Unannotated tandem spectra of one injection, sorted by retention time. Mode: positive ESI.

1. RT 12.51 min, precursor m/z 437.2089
strong (>30%): 297.0661 307.1375 437.2085
medium (5-30%): 149.0231 177.0023 186.0074 195.0129 204.0184 204.9809 217.0535 222.9925 235.0644 241.0029 251.0759 253.0741 261.0435 271.0847 279.0542 279.1067 298.1315 315.0758 353.1254

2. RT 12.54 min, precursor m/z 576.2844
strong (>30%): 301.1411
medium (5-30%): 149.0232 205.0861 279.1592 302.1447 437.2084 437.7107
weak (<5%): 195.0129 223.0444 251.0750 279.1067 280.1624 307.1385 438.2115

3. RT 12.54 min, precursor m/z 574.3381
strong (>30%): 149.0231 205.0861 279.1593
medium (5-30%): 150.0265 195.0124 280.1631 301.1416 437.2079 437.7101
weak (<5%): 186.0067 204.0188 204.9815 206.0897 223.0439 261.0450 279.0547 297.0652 353.1278 438.2112

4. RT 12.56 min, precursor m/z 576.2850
strong (>30%): 301.1405
medium (5-30%): 149.0230 205.0853 279.1590 302.1439 437.2075 437.7089
weak (<5%): 150.0262 223.0436 251.0749 279.1059 280.1624 307.1373

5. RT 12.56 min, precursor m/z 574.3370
strong (>30%): 149.0228 205.0855 279.1585
medium (5-30%): 150.0264 280.1620 301.1412 437.2080 437.7098
weak (<5%): 195.0127 204.0172 206.0887 261.0433 279.0539 297.0645

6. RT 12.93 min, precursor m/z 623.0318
strong (>30%): 393.9705 475.9939 477.9908 540.0073 623.0323
medium (5-30%): 125.9915 269.9362 289.9437 325.2348 331.9535 351.9573 413.9762 415.9744 455.9886 558.0154

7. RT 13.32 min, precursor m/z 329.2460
strong (>30%): 91.0540 240.2688
weak (<5%): 329.2448

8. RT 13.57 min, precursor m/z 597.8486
strong (>30%): 105.0695 597.8469
medium (5-30%): 89.0587 106.0728 133.0851

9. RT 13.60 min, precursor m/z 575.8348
strong (>30%): 105.0696
medium (5-30%): 106.0719 301.1411 575.8334
weak (<5%): 89.0591

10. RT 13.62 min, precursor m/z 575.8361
strong (>30%): 105.0696
medium (5-30%): 89.0594 106.0722 575.8349
weak (<5%): 301.1392

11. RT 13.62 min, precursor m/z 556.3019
strong (>30%): 105.0698 556.3000
medium (5-30%): 106.0717 554.3232
weak (<5%): 89.0594 133.0853

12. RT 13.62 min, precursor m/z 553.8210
strong (>30%): 105.0697
medium (5-30%): 89.0592 106.0733 133.0848 553.8218

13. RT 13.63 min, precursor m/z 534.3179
strong (>30%): 105.0695
medium (5-30%): 106.0729
weak (<5%): 133.0843

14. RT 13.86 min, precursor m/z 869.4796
strong (>30%): 869.4792
weak (<5%): 105.0698 866.5270

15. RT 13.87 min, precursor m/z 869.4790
strong (>30%): 869.4792
weak (<5%): 105.0694 866.5311

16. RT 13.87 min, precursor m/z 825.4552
strong (>30%): 825.4528
weak (<5%): 105.0693

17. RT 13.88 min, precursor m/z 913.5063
strong (>30%): 913.5038
medium (5-30%): 910.5537
weak (<5%): 89.0590 105.0694

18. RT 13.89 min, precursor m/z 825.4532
strong (>30%): 825.4525
weak (<5%): 89.0588 105.0689 199.0931

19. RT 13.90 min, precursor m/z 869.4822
strong (>30%): 869.4777
weak (<5%): 105.0695 866.5272

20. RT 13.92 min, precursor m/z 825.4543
strong (>30%): 825.4531
weak (<5%): 89.0592 105.0690 199.0940

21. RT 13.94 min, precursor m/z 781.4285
strong (>30%): 781.4267
weak (<5%): 199.0939 243.1199

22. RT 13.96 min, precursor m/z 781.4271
strong (>30%): 781.4278
weak (<5%): 105.0702 127.0366 155.0671 186.0855 199.0940 243.1199

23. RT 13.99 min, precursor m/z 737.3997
strong (>30%): 737.4011
medium (5-30%): 156.0747 171.0636 199.0942
weak (<5%): 105.0691 127.0360 142.0592 155.0681 186.0853

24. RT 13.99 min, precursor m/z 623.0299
strong (>30%): 331.9532 393.9727 477.9914 540.0076 558.0172 623.0328
medium (5-30%): 125.9914 289.9442 290.9286 413.9765 415.9715 455.9852 475.9931

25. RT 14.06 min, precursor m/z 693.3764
strong (>30%): 693.3751
medium (5-30%): 127.0366 142.0598 155.0676 171.0627 243.1197
weak (<5%): 83.0096

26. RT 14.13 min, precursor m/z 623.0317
strong (>30%): 393.9714 540.0060 623.0339
medium (5-30%): 125.9904 331.9550 351.9614 395.9648 413.9763 415.9762 455.9893 475.9986 477.9908 558.0163

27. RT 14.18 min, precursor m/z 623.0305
strong (>30%): 393.9715 477.9917 540.0059 558.0166 623.0331
medium (5-30%): 331.9550 413.9784 415.9706 455.9872 475.9919

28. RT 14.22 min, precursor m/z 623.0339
strong (>30%): 331.9553 393.9710 477.9911 540.0060 623.0324
medium (5-30%): 351.9618 413.9784 455.9879 475.9947 558.0205

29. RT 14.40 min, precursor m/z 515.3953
strong (>30%): 112.0280 350.2580 350.7602
medium (5-30%): 95.0852 121.0329 131.0018 223.0493 231.1438 331.2155 351.2601 387.2406 515.3967
weak (<5%): 85.1012

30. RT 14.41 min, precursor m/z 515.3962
strong (>30%): 112.0276 350.2577
medium (5-30%): 85.1015 121.0333 131.0016 223.0491 231.1434 313.2069 331.2151 350.7595 351.2596 387.2413 515.3972
weak (<5%): 95.0847 149.0113

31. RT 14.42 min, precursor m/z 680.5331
strong (>30%): 231.1433 350.2586 353.2667
medium (5-30%): 112.0282 350.7605 354.2704 515.3966 515.8982 516.3997
weak (<5%): 223.0491 351.2620 387.2424

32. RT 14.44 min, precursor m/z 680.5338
strong (>30%): 231.1431 350.2583 353.2666
medium (5-30%): 112.0277 350.7600 354.2700 515.3965 515.8985 516.3981
weak (<5%): 223.0491 351.2613 387.2415

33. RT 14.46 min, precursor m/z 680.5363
strong (>30%): 231.1427 350.2576 353.2659
medium (5-30%): 112.0276 350.7593 354.2693 515.3946 515.8964 516.3980
weak (<5%): 223.0487 351.2605

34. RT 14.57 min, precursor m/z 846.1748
strong (>30%): 350.2579 350.7599 515.3954
medium (5-30%): 351.2610 359.2631 515.8975 516.3989
weak (<5%): 351.7618 352.2559 516.9005 680.5327 681.0347

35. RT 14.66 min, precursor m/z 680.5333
strong (>30%): 350.2580 353.2659
medium (5-30%): 231.1428 350.7599 354.2697 515.3960 515.8971 516.3995
weak (<5%): 240.1483 351.2609 359.2640

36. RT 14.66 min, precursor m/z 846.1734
strong (>30%): 350.2580 350.7599 515.3959
medium (5-30%): 351.2607 359.2646 515.8973 516.3985
weak (<5%): 351.7610 516.9000 680.5334 681.0389

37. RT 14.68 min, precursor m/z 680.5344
strong (>30%): 350.2577 353.2659
medium (5-30%): 231.1424 350.7594 354.2696 515.3951 515.8970 516.3983
weak (<5%): 351.2603 359.2632

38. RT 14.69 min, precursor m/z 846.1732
strong (>30%): 350.2574 350.7592 515.3956
medium (5-30%): 351.2599 359.2628 515.8974 516.3994
weak (<5%): 359.7666 516.8984 680.5332

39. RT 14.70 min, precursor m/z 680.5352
strong (>30%): 350.2578 353.2659
medium (5-30%): 231.1430 350.7597 351.2608 354.2695 515.3951 515.8973
weak (<5%): 240.1487 359.2629 387.2431 516.3987

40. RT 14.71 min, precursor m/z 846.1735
strong (>30%): 350.2581 350.7599 515.3958
medium (5-30%): 351.2621 515.8973 516.3990
weak (<5%): 352.2558 359.2629 516.8990 680.5341 681.0350

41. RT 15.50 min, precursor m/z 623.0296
strong (>30%): 393.9695 455.9873 475.9914 477.9888 540.0051 558.0176 623.0311
medium (5-30%): 125.9905 289.9438 331.9530 413.9761

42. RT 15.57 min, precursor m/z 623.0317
strong (>30%): 393.9722 475.9949 477.9902 540.0086 558.0185 623.0325
medium (5-30%): 331.9540 413.9791 415.9767 455.9857

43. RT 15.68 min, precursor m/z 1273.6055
strong (>30%): 581.2432 637.3051 638.3088 1273.6012
medium (5-30%): 582.2470 639.3118
weak (<5%): 525.1793

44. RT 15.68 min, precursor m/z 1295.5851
strong (>30%): 659.2878 660.2921 1295.5819
medium (5-30%): 637.3065 638.3096 661.2929 974.9518 975.4547 975.9606 977.4380 977.9398 978.4380 1292.5687 1293.0876 1293.5906
weak (<5%): 974.4247 978.9447

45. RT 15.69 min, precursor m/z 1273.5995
strong (>30%): 581.2431 637.3049 638.3085 1273.6018
medium (5-30%): 582.2478 639.3107
weak (<5%): 525.1786

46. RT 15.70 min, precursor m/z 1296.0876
strong (>30%): 659.2878 660.2910 1296.0828
medium (5-30%): 637.3059 638.3093 661.2930 974.9421 975.4573 975.9586 977.4362 977.9364 978.4397 978.9407 1292.5695 1293.0853 1293.6013 1294.1025
weak (<5%): 976.4637

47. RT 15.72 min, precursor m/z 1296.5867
strong (>30%): 659.2867 660.2908 1296.5895
medium (5-30%): 637.3062 638.3073 661.2944 974.9548 975.4597 977.4363 977.9378 978.4406 978.9425 1293.0990 1293.6001 1294.1061 1294.6025
weak (<5%): 659.7885 975.9628 976.4590

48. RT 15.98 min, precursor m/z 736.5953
strong (>30%): 381.2979
medium (5-30%): 245.1594 378.2901 378.7909 382.3017 557.4443 557.9451 558.4454
weak (<5%): 112.0279 379.2931

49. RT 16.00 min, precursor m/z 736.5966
strong (>30%): 381.2975
medium (5-30%): 245.1586 378.2896 378.7916 382.3006 557.4435 557.9435
weak (<5%): 112.0278 379.2931 558.4459

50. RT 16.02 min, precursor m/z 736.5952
strong (>30%): 381.2969
medium (5-30%): 245.1589 378.2888 378.7906 382.3009 557.4414 557.9430 558.4440
weak (<5%): 379.2934

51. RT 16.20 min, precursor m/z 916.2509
strong (>30%): 378.2896 378.7915 557.4431 557.9437
medium (5-30%): 379.2924 558.4453
weak (<5%): 379.7953 558.9473 736.5963 737.0961 737.6007

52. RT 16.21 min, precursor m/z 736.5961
strong (>30%): 378.2900 381.2977
medium (5-30%): 378.7914 382.3015 557.4421 557.9446
weak (<5%): 245.1587 379.2932 558.4450

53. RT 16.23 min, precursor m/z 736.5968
strong (>30%): 381.2972
medium (5-30%): 378.2893 378.7908 382.3012 557.4421 557.9442
weak (<5%): 245.1588 379.2934 558.4449

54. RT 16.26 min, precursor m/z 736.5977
strong (>30%): 381.2973
medium (5-30%): 378.2895 378.7911 382.3014 557.4430 557.9439
weak (<5%): 245.1592 379.2915 558.4448

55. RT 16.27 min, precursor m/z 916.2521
strong (>30%): 378.2893 378.7908 557.4426 557.9437
medium (5-30%): 379.2921 558.4445
weak (<5%): 379.7928 380.2893 387.2932 558.9465 559.4394 736.5931 737.1019 737.5959

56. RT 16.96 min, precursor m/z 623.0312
strong (>30%): 393.9698 455.9868 540.0084 623.0315
medium (5-30%): 331.9554 475.9972 477.9888 558.0157 620.9124

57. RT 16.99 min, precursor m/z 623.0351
strong (>30%): 393.9710 477.9874 540.0070 558.0154 623.0325
medium (5-30%): 125.9903 289.9442 331.9528 413.9773 415.9727 455.9906 475.9922 620.9137

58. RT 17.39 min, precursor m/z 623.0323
strong (>30%): 393.9709 477.9904 540.0063 623.0294
medium (5-30%): 289.9425 331.9529 413.9793 455.9864 475.9934 558.0195

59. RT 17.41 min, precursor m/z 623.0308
strong (>30%): 393.9695 477.9908 540.0060 623.0310
medium (5-30%): 289.9427 331.9545 415.9738 455.9859 475.9931

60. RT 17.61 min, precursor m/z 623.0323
strong (>30%): 393.9726 475.9958 477.9888 540.0059 623.0325
medium (5-30%): 125.9906 331.9533 413.9798 455.9903 558.0159

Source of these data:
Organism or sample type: Burkholderia cenocepacia
Acquired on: impact II
Method: positive mode, impact II
Extract: C18 SPE
Medium: M9 minimal medium
Strain: J2315
Project: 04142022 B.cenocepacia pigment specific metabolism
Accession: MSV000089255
